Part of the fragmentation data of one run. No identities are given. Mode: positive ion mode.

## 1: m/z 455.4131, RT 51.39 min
117.0373 27
175.0163 6
222.8094 5
223.0537 99
224.0569 100
225.0590 83
241.0653 29
242.0675 33
243.0696 26
280.1190 6
299.1328 7
370.8838 8
398.0671 21
399.0686 71

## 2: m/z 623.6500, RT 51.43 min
271.2076 18
272.2119 24
273.2142 17
279.1167 20
280.1200 19
312.3284 100
336.1837 26
337.1852 23
417.1616 26
434.1601 29
435.1621 33
510.1925 38
511.1947 65
567.2592 19

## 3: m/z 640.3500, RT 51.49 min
331.2237 2
332.2265 4
387.2527 6
388.2298 6
433.2512 14
434.1832 25
435.4164 3
567.5050 3
568.6306 3
583.3477 9
584.3141 28
621.5501 4
622.6202 12
623.3917 100

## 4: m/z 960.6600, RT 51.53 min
455.5206 21
528.7093 16
573.7126 16
621.3583 100
622.4963 69
623.4326 58
763.2607 14
824.5416 25
904.6217 25
928.8171 36
930.6234 19
942.8151 27
943.8013 52
951.7833 44

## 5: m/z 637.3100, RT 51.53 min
147.1180 3
189.1653 1
239.0487 2
295.1115 2
337.0262 10
393.0895 22
469.1215 5
525.1842 39
581.2477 100
637.3049 12

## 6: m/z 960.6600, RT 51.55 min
340.3269 100
359.3905 10
621.4362 69
622.4765 37
623.3641 45
689.8462 9
836.4730 9
882.5372 17
886.6023 8
911.4642 7
916.6508 8
928.6158 18
942.7357 9
943.5005 21

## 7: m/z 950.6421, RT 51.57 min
503.4107 35
637.5385 36
638.3895 95
639.3938 65
655.3648 52
765.3865 64
803.5481 98
821.4844 91
841.5914 58
859.6575 53
894.6492 45
897.6685 62
915.7357 100
932.6874 51

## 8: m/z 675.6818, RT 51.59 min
184.0748 100
338.3425 25
368.7335 14
454.1092 17

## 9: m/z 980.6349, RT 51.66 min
395.4383 9
521.6190 13
531.3916 14
589.4101 11
591.7698 16
643.3719 100
667.6176 10
712.8923 10
727.2225 10
761.7666 10
871.6719 10
895.4967 30
963.5402 24
969.4752 21

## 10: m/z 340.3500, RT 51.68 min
164.1502 2
185.2017 2
198.1803 2
199.2074 2
213.2245 2
226.2425 2
241.2610 3
255.3075 4
269.3223 5
283.3108 4
304.3653 58
305.3505 16
322.3602 100
323.3430 28

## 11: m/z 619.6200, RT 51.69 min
160.8967 32
172.8476 31
214.7712 29
269.1927 57
282.2805 75
333.1633 51
335.1717 33
408.1616 30
431.1428 71
434.9625 32
453.0983 44
454.6633 33
486.8535 34
507.1749 100

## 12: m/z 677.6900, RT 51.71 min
184.1288 4
267.2536 3
322.3587 9
338.3777 59
339.4008 100
409.4185 4
489.9103 5
581.6043 3
589.7490 3
615.8126 3
617.6742 3
621.3745 7
649.5553 3
659.5693 22

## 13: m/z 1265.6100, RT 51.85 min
643.3863 60
644.3628 100
645.3580 55

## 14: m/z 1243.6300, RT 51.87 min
433.4494 4
509.3933 3
510.3796 6
565.1156 8
566.4517 9
567.3214 4
621.4349 79
622.3233 100
623.3281 62
682.5460 6
1044.5844 2

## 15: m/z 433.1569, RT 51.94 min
147.1023 1
159.0693 2
187.1068 1
215.1465 6
223.0327 7
227.0594 1
245.0033 9
279.1102 18
321.0427 23
377.1117 100
433.1571 20

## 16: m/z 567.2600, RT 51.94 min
223.0543 4
224.0578 2
225.0589 2
279.1170 2
280.1185 4
281.1223 2
377.0967 4
378.0972 9
379.0999 13
454.1325 3
455.1326 5
510.1892 6
511.1945 20
567.2587 100

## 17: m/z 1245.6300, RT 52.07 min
509.2328 15
569.4774 20
621.4437 100
622.3824 65
623.3452 62
625.5947 27
983.4823 17
1145.8649 14
1191.7086 9
1213.6526 32
1228.6735 32

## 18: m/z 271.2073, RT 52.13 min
121.1378 4
145.0974 3
151.1870 2
157.0401 2
159.0743 43
187.1709 3
197.1269 2
199.2382 1
201.1478 3
213.2379 4
215.1372 100
216.0504 2

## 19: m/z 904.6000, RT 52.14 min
335.1545 19
552.5358 15
595.6144 33
603.6781 22
604.7653 16
621.4589 50
633.8273 15
771.5889 42
799.5226 19
828.7852 45
872.7198 24
884.6138 26
886.7303 100
887.7189 97

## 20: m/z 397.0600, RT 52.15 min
141.0714 2
143.0869 3
147.0221 2
159.0821 9
175.0172 6
195.0589 1
205.0434 3
211.0540 2
223.0542 75
239.0494 4
241.0648 38
303.0214 2
343.2881 1
397.0640 100

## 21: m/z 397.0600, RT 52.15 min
143.0911 1
159.0483 4
175.0020 2
205.0608 3
223.0441 100
239.0430 4
241.0420 14
303.0071 2
317.0944 1
325.2572 9
379.3015 6

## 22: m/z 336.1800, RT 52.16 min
214.2286 5
216.1639 5
223.0662 23
224.0733 14
243.2173 6
244.1904 60
272.2511 36
277.2688 7
278.1559 11
279.1354 46
280.1441 100
281.1477 5
282.1924 8
283.2376 7

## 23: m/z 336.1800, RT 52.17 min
214.2328 5
222.9953 34
224.0440 14
232.2938 4
243.1576 6
244.1864 48
272.2964 27
277.1433 8
278.1562 14
279.1006 67
280.1222 100
281.0358 4
282.1458 9
283.2233 8

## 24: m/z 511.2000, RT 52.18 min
223.0536 20
224.0569 17
225.0591 7
242.0677 2
279.1167 5
280.1200 9
281.1227 5
298.1312 3
398.0672 3
399.0678 3
453.1267 3
454.1293 25
455.1322 28
511.1950 100

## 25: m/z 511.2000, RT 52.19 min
223.0972 9
224.0883 8
279.1721 5
280.1675 7
298.1913 2
397.1281 2
398.1394 5
453.3269 22
454.1906 100
455.0845 17
511.1971 3

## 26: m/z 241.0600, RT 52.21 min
67.0751 1
101.1095 1
109.0145 2
125.0541 2
128.1048 1
147.1182 13
159.0743 12
175.0679 1
206.0102 2
209.1938 2
211.0639 4
213.0431 5
223.0689 100
224.0615 5

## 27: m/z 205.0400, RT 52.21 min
141.0710 3
142.0789 4
158.0742 1
159.0818 1
169.0774 2
187.0323 11
205.0430 100

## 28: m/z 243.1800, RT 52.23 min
57.0308 7
139.1665 47
143.0811 33
161.1351 17
173.1537 29
181.1979 27
187.2052 100
193.1660 16
198.2523 53
201.1992 52
224.9866 89
226.1205 28

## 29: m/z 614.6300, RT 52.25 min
311.7395 22
356.2076 20
358.0690 30
359.2102 23
414.8560 23
457.8785 28
490.4558 24
555.4014 27
556.7637 21
557.3685 50
558.4114 100
590.4426 23
596.7473 58
597.5251 96

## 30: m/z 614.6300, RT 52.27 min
357.1733 17
359.1161 24
415.1973 21
463.9101 28
502.8623 24
533.7371 22
557.8981 47
558.5081 100
569.4736 19
575.1893 18
579.5181 18
596.4454 21
597.4547 80
605.8432 30

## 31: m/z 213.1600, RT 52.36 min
157.1026 100
171.1182 40
198.1057 29
198.1420 43

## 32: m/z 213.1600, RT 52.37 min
109.1434 14
141.0845 27
157.1589 100
159.2090 24
167.0962 25
171.0021 6
177.1895 33
185.1941 10

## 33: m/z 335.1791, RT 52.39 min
197.1367 2
205.1494 4
213.1660 8
215.1629 8
223.0398 24
231.2301 2
243.1886 40
253.2262 2
271.2380 34
277.1582 12
279.1329 100
281.1257 6
283.1514 3
317.3261 2

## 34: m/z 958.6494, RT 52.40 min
398.0260 5
621.4618 100
640.4548 10
652.7081 3
659.5225 2
764.5653 2
782.4513 8
828.9489 3
902.4902 5
914.6200 2
940.7003 12
941.4951 4
948.0280 2

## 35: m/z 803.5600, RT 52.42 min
203.2325 5
204.1703 6
219.1530 100
220.1529 85
221.1704 20
504.2306 3
560.5095 3
617.4501 4
643.4026 4
730.3964 15
768.6707 3
784.6414 5
785.7975 21
786.5581 54

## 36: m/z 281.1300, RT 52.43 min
142.1062 4
166.1711 4
170.1724 3
179.2047 4
184.1018 5
217.1959 4
222.2644 4
224.0554 9
225.0646 60
239.1550 6
245.2920 10
246.2206 38
263.2468 47
264.2082 100

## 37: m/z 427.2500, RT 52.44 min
194.9975 8
197.0131 13
210.9925 13
213.0082 13
214.9873 7
229.0032 28
263.0608 9
265.0762 25
279.0559 7
279.0921 15
281.0714 20
295.0872 8
297.0665 10
427.2548 100

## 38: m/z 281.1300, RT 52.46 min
135.1759 3
169.1286 4
180.1129 4
185.2137 5
197.2130 4
217.2364 3
223.0263 6
224.1191 12
225.0302 69
239.2363 4
245.2693 15
246.2223 28
263.2406 37
264.2321 100

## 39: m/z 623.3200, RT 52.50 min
147.1179 3
148.1212 2
190.1683 1
239.0490 1
244.9991 3
295.1115 1
296.1143 1
377.0944 2
378.0972 2
379.0996 1
433.1571 12
434.1603 22
435.1629 10
623.3217 100

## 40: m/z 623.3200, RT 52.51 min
272.1878 6
279.1175 6
336.1929 7
352.2340 8
377.0820 11
378.1620 10
433.1886 60
434.1768 100
435.1797 26
454.1602 8
510.2418 24
511.2573 20
566.3335 33
567.3085 56

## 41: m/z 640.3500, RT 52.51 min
387.1774 2
388.1830 3
433.1772 11
434.1787 12
583.3889 3
584.3162 13
622.6952 8
623.3411 100
624.1225 4
631.3541 1

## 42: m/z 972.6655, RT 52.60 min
498.2407 7
605.7587 8
621.4634 100
639.5188 6
662.9736 13
687.4290 6
715.6089 6
733.0140 12
744.8733 8
749.1909 12
836.5564 9
854.4806 6
916.5125 17
955.6869 10

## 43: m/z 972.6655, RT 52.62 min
411.9283 13
538.1948 9
578.3506 10
621.2448 100
621.8692 22
693.2032 12
782.4021 27
790.7867 11
904.7257 13
928.7062 11
934.5359 9
938.1326 10
950.6204 24
954.8239 28

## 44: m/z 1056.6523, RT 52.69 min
373.2200 16
505.5320 12
621.4338 100
622.4937 15
623.3108 35
643.2780 15
704.1156 10
814.8506 21
902.7711 9
993.8702 12
1000.6174 21
1003.6035 14
1020.2589 22
1021.6338 20

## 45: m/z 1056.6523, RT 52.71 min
265.2844 10
350.9529 12
436.5160 21
497.4932 19
621.4286 100
624.7899 14
719.3578 28
785.8159 15
871.9120 13
882.5364 11
971.8425 13
1011.7537 13
1020.5249 10
1039.0361 30

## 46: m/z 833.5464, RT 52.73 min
184.0460 2
219.2025 2
592.2287 7
598.4337 4
648.3894 2
704.4385 6
732.6324 1
760.4144 34
770.5288 8
788.5632 5
798.9862 1
815.9642 18
816.5791 100
817.6796 1

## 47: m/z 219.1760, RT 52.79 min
81.0423 2
121.1234 5
133.1679 8
135.0928 6
140.9750 100
151.1989 6
159.1599 7
163.2014 27
177.1848 9
187.1399 11
191.0937 14
201.1923 23
203.1277 43

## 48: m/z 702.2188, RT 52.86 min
184.1878 37
223.0960 24
297.2216 18
339.3861 18
355.1290 19
364.2609 90
371.1249 40
390.3948 54
429.1818 38
445.2896 54
496.3119 29
667.2993 100
684.7084 61
685.5482 29

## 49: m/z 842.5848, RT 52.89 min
184.0746 100
219.1756 15
257.8909 15
316.0589 14
341.2451 16
409.6789 13
459.9716 13
466.9328 17
618.2827 17
675.8362 17
687.0202 15
839.1272 15

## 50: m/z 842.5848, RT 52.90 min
438.9657 12
539.8302 11
547.4019 13
579.4769 12
624.4335 24
668.5873 13
783.6440 13
784.5116 14
786.0082 10
787.4807 14
807.8124 33
824.6072 34
825.7291 31
842.5874 100

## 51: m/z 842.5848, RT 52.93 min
219.2143 24
343.3911 23
385.2077 21
435.3484 24
624.5261 37
783.8152 34
784.6581 28
787.4764 49
796.7388 20
797.5310 26
807.6558 38
824.5856 100
825.7936 57
833.5459 20

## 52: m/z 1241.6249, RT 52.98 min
283.0237 5
621.3702 100
698.5441 10
735.7664 5
793.4717 5
936.0714 9
959.3359 5
1006.8271 7
1023.7677 5
1048.0404 14
1078.8827 23
1210.0138 7
1223.9161 53

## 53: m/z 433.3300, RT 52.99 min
98.9850 14
147.1177 21
149.0245 32
167.0347 4
189.1653 7
215.1437 5
223.0537 7
244.9992 66
279.1164 10
321.0311 38
377.0944 100

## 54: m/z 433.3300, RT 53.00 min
85.0817 7
127.0441 8
141.0578 9
215.0802 3
244.9314 6
275.0689 7
279.0418 10
289.1020 7
293.0836 11
307.1327 7
321.0042 14
377.0793 100
378.0693 5
415.3275 5

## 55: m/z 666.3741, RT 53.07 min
213.1648 1
215.1442 3
223.0534 3
241.1967 1
271.2076 7
279.1165 8
335.1796 12
433.1575 4
453.1265 7
509.1890 39
565.2518 16
621.3148 100

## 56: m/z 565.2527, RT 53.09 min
215.1426 3
241.1795 3
243.2356 1
271.1963 10
279.1285 5
299.2875 2
309.3471 4
335.1970 18
377.1284 1
453.1708 7
493.5431 1
509.2449 100
510.0606 2
547.5577 2

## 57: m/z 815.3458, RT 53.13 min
116.9689 31
134.9796 2
163.1129 7
184.0747 20
185.0784 3
195.0377 100
219.1760 23
547.2491 1
658.3859 2
712.3533 1
714.4717 1

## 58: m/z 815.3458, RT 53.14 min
184.0382 3
194.9808 88
219.1022 10
574.3669 10
596.4007 3
602.3956 8
630.2316 40
658.4131 40
684.7268 2
686.2660 100
687.1541 3
714.6178 2
770.6085 3
797.5399 3

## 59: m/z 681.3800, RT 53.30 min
424.4436 6
537.4666 4
586.2575 8
616.3188 4
621.4792 14
622.3864 100
623.3577 11
625.5064 11
628.3392 6
646.4869 10
663.3077 23
663.9220 15
672.4435 4
673.0848 4

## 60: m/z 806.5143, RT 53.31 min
125.0006 1
152.0080 7
184.0749 24
195.0377 1
219.1761 5
241.1583 4
370.1769 22
588.3458 15
806.5142 100

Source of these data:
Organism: Mus musculus
Acquired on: LTQ Orbitrap Velos
Preparation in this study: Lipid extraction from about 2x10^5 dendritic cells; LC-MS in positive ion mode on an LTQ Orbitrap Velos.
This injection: method: lipidomics, positive mode, LTQ Orbitrap Velos; time: 24 h; material: dendritic cells; treatment: West Nile virus wild type (WNV-NY)
Dataset: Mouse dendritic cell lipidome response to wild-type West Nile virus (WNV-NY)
